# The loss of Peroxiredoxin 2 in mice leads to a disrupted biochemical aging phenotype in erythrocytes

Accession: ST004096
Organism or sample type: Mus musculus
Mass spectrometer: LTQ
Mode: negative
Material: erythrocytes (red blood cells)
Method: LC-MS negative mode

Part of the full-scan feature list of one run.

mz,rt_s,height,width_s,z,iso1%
296.2,56,1.7e3,7,-,-
359.8,56,5.5e3,3,-,-
325.3,56,1.6e3,3,-,-
275.8,56,1.5e3,2,-,-
248.0,57,3.4e3,3,-,-
224.1,57,3.0e3,3,-,-
344.4,57,1.6e3,5,-,-
254.6,57,8.0e3,16,-,-
196.1,57,3.3e3,3,-,-
347.9,57,2.0e3,3,-,-
372.6,57,1.8e3,2,-,-
298.3,58,2.0e3,2,-,-
120.2,58,3.3e3,3,-,-
338.8,58,3.0e3,8,-,-
543.6,58,1.6e3,3,-,-
330.7,58,1.8e3,5,-,-
195.0,59,3.8e3,5,-,-
314.5,59,1.5e3,5,-,-
246.0,60,2.2e3,14,-,-
245.0,61,7.0e3,4,-,-
244.4,61,3.7e3,6,-,-
827.2,62,2.9e3,3,-,-
329.1,62,1.7e3,3,-,-
224.2,63,2.4e3,3,-,-
200.2,63,3.0e3,4,-,-
312.8,63,1.7e3,2,-,-
111.2,63,4.5e3,3,-,-
313.9,64,1.6e3,3,-,-
330.2,64,1.7e3,2,-,-
337.4,65,1.7e3,6,-,-
663.0,65,1.8e3,2,1,33
245.2,66,1.6e3,4,-,-
235.0,66,3.7e3,4,-,-
302.9,67,1.5e4,2,1,14
196.9,67,1.4e4,3,1,20
212.4,67,7.7e3,4,-,-
341.0,67,3.3e3,2,-,-
239.1,67,2.3e3,5,-,-
167.1,67,8.3e3,4,-,-
338.2,67,5.0e3,5,-,-
325.0,67,4.4e3,3,-,-
302.2,67,3.3e3,3,-,-
423.0,67,2.0e3,3,1,43
514.8,67,1.5e3,2,1,34
148.2,68,1.3e4,4,-,-
251.0,68,1.9e3,8,-,-
339.0,68,2.1e3,4,-,-
247.0,69,1.7e3,8,-,-
263.0,69,1.7e3,4,-,-
378.1,70,5.3e3,3,1,32
493.0,71,1.5e3,3,-,-
326.4,72,2.4e3,2,-,-
204.1,72,1.6e3,4,-,-
590.7,72,2.4e3,2,-,-
315.0,72,1.6e3,5,-,-
362.2,72,1.6e3,2,-,-
219.1,73,6.1e3,3,-,-
293.1,73,5.9e3,2,1,34
234.9,73,4.4e3,3,-,-
309.1,73,3.2e3,3,1,30
300.5,73,2.0e3,4,-,-
307.2,73,1.9e3,2,-,-
320.3,74,4.0e3,2,-,-
322.2,74,1.7e3,2,-,-
372.7,74,1.5e3,10,-,-
180.1,75,1.2e4,2,-,-
156.4,75,3.9e3,3,-,-
330.4,75,2.1e3,10,-,-
326.1,76,4.5e3,2,-,-
566.2,76,2.2e3,4,1,30
236.1,76,2.2e3,3,-,-
285.5,76,1.9e3,6,-,-
242.2,76,8.9e3,2,-,-
303.8,76,3.8e3,2,-,-
287.9,76,1.9e3,7,-,-
299.3,76,1.7e3,22,-,-
229.8,77,1.5e4,2,1,25
338.1,77,2.3e3,12,-,-
302.1,77,2.0e3,3,-,-
252.1,77,1.7e3,4,-,-
397.1,77,1.5e3,2,-,-
120.3,78,4.8e3,7,-,-
396.5,78,2.4e3,2,-,-
355.0,78,1.9e3,3,1,38
696.4,78,2.2e3,2,1,14
512.1,78,1.5e3,2,1,16
682.2,79,2.4e3,2,1,68
350.0,79,1.9e3,3,-,-
274.2,80,1.1e4,2,1,22
224.1,80,4.1e3,2,-,-
486.9,82,1.0e4,1,1,28
326.9,82,6.0e3,2,1,30
364.4,82,2.5e3,4,1,23
524.7,82,2.1e3,3,1,23
509.2,82,2.0e3,1,-,-
288.9,82,1.1e4,2,1,12
286.5,82,7.6e3,3,1,21
342.8,82,2.9e3,3,-,-
391.2,82,1.7e3,2,-,-
407.0,83,4.0e3,3,-,-
